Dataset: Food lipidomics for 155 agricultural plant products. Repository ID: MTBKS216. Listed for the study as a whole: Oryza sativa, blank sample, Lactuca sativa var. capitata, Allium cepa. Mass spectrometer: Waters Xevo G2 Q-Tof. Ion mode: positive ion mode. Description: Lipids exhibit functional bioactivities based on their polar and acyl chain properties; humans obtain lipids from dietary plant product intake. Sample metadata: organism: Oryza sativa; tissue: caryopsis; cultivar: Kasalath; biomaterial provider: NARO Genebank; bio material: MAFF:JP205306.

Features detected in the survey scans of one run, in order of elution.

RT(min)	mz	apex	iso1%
5.45	185.117	9.6e2	-
5.45	213.116	7.5e2	-
5.46	229.145	8.4e2	-
5.46	847.706	7.5e2	-
5.48	399.349	1.3e3	-
5.49	569.509	1.2e3	-
5.49	201.109	7.6e2	-
5.49	139.044	6.1e2	-
5.51	600.563	1.4e3	-
5.51	213.114	1.0e3	-
5.51	253.145	7.2e2	-
5.51	211.098	7.1e2	-
5.51	371.311	6.7e2	-
5.51	197.120	6.0e2	-
5.52	155.107	1.2e3	-
5.52	413.266	8.6e2	-
5.52	1161.012	8.2e2	-
5.52	171.101	7.2e2	-
5.52	199.170	6.5e2	-
5.53	257.140	8.7e2	-
5.53	253.182	8.1e2	-
5.53	269.138	5.9e2	-
5.55	251.185	1.6e3	-
5.55	411.394	1.3e3	-
5.55	420.324	1.3e3	-
5.55	269.134	9.1e2	-
5.55	197.117	7.9e2	-
5.55	137.097	6.7e2	-
5.56	657.606	1.5e3	-
5.56	760.574	1.3e3	-
5.57	684.201	9.8e2	-
5.57	195.120	7.4e2	-
5.57	742.622	6.9e2	-
5.57	642.585	6.9e2	-
5.57	828.637	6.9e2	-
5.59	1196.062	1.4e3	-
5.59	288.181	7.9e2	-
5.59	444.407	7.1e2	-
5.61	828.666	1.0e3	-
5.61	167.108	7.8e2	-
5.62	728.636	1.5e3	35
5.62	842.657	1.0e3	-
5.62	151.100	9.1e2	-
5.62	209.118	8.5e2	-
5.62	253.142	6.1e2	-
5.64	260.151	9.1e2	-
5.64	225.116	6.6e2	-
5.64	129.095	6.4e2	-
5.65	668.627	1.6e3	-
5.65	846.704	1.1e3	-
5.65	201.114	8.3e2	-
5.65	229.147	6.2e2	-
5.67	661.484	6.3e2	-
5.69	726.595	7.7e2	-
5.69	449.342	7.4e2	-
5.69	768.661	7.1e2	-
5.69	195.126	6.5e2	-
5.69	726.628	6.5e2	-
5.71	754.651	1.6e3	67
5.71	694.613	1.4e3	-
5.72	223.133	9.3e2	-
5.74	190.960	1.6e3	-
5.74	371.326	7.2e2	-
5.74	171.100	6.1e2	-
5.76	428.380	7.3e2	-
5.76	791.665	6.4e2	-
5.76	605.548	5.9e2	-
5.77	420.325	1.2e3	-
5.77	399.347	1.0e3	-
5.77	667.594	1.0e3	-
5.79	828.675	7.4e2	-
5.79	260.154	8.5e2	-
5.79	163.133	6.6e2	-
5.79	685.509	6.5e2	-
5.79	872.622	6.2e2	-
5.80	185.119	6.8e2	-
5.80	246.167	6.4e2	-
5.81	669.542	1.2e3	-
5.81	393.289	6.9e2	-
5.81	662.602	6.8e2	-
5.81	195.103	6.7e2	-
5.81	229.149	6.2e2	-
5.83	227.129	1.6e3	-
5.83	185.082	8.0e2	-
5.83	139.046	7.3e2	-
5.84	692.616	1.6e3	-
5.84	253.139	8.0e2	-
5.84	626.575	8.0e2	-
5.84	856.690	7.5e2	-
5.84	197.115	7.0e2	-
5.84	209.122	6.3e2	-
5.85	651.651	1.5e3	-
5.85	139.076	8.7e2	-
5.85	171.134	7.3e2	-
5.85	225.147	6.2e2	-
5.86	225.117	9.6e2	-
5.86	123.083	8.5e2	-
5.87	671.629	1.7e3	-
5.87	859.634	1.0e3	-
5.87	267.161	8.0e2	-
5.87	262.164	6.6e2	-
5.87	193.141	8.4e2	-
5.87	288.179	7.9e2	-
5.88	684.641	1.5e3	-
5.88	157.087	1.1e3	-
5.88	187.098	8.8e2	-
5.88	828.683	5.9e2	-
5.88	255.156	9.8e2	-
5.88	245.139	9.6e2	-
5.88	253.143	7.5e2	-
5.88	115.077	7.0e2	-
5.88	244.157	6.8e2	-
5.88	995.798	5.9e2	-
5.88	856.675	5.9e2	-
5.88	193.145	1.3e3	-
5.88	139.050	1.1e3	-
5.88	201.109	1.0e3	-
5.88	167.107	8.5e2	-
5.88	413.266	7.1e2	-
5.88	211.099	6.3e2	-
5.89	183.103	1.4e3	-
5.89	205.086	8.1e2	-
5.89	714.661	7.1e2	-
5.89	720.585	6.4e2	-
5.90	449.332	9.6e2	-
5.90	450.348	8.2e2	-
5.90	444.406	8.2e2	-
5.90	171.150	1.3e3	-
5.90	213.111	1.1e3	-
5.90	995.776	8.1e2	-
5.90	102.092	6.2e2	-
5.91	195.126	1.3e3	-
5.92	195.102	6.9e2	-
5.92	429.245	8.6e2	-
5.93	828.661	7.5e2	-
5.93	929.752	1.1e3	-
5.93	928.755	9.9e2	-
5.93	845.697	9.1e2	-
5.93	237.179	7.9e2	-
5.93	930.772	7.8e2	-
5.93	413.254	6.5e2	-
5.93	190.957	1.4e3	-
5.93	171.142	7.5e2	-
5.93	844.692	7.2e2	-
5.93	260.154	6.9e2	-
5.93	253.143	6.8e2	-
5.93	253.182	6.8e2	-
5.93	428.383	6.0e2	-
5.94	399.350	9.5e2	-
5.94	872.621	7.3e2	-
5.94	371.316	7.1e2	-
5.94	809.627	1.5e3	72
5.94	246.164	7.8e2	-
5.94	182.193	6.3e2	-
5.95	211.134	1.4e3	-
5.95	928.732	8.7e2	-
5.95	806.673	6.0e2	-
5.95	103.113	1.3e3	-
5.95	229.105	7.8e2	-
5.95	255.160	7.2e2	-
5.96	393.284	7.7e2	-
5.96	260.149	6.4e2	-
5.96	878.715	6.1e2	-
5.96	213.111	9.0e2	-
5.96	844.681	8.8e2	-
5.96	449.341	7.7e2	-
5.96	399.343	1.0e3	-
5.96	828.676	8.4e2	-
5.96	1021.788	7.1e2	-
5.97	171.148	1.1e3	-
5.97	167.109	7.8e2	-
5.97	117.090	6.6e2	-
5.97	251.187	1.4e3	-
5.97	205.089	7.9e2	-
5.98	251.182	1.3e3	-
5.98	155.105	8.1e2	-
5.98	193.143	1.1e3	-
5.99	167.106	1.3e3	-
5.99	237.174	8.5e2	-
5.99	928.772	8.6e2	-
5.99	874.716	7.8e2	-
5.99	635.509	7.2e2	-
5.99	628.572	7.2e2	-
5.99	187.100	5.9e2	-
6.00	190.960	1.5e3	-
6.00	129.101	1.2e3	-
6.00	213.146	7.9e2	-
6.00	619.526	1.4e3	-
6.00	267.125	7.7e2	-
6.00	153.090	6.6e2	-
6.01	863.618	8.3e2	-
6.01	211.094	6.0e2	-
6.01	139.074	6.0e2	-
6.01	560.478	1.6e3	-
6.01	420.322	1.5e3	-
6.01	211.133	1.3e3	-
6.01	141.093	1.0e3	-
6.01	399.347	9.3e2	-
6.02	288.182	7.8e2	-
6.02	225.112	7.5e2	-
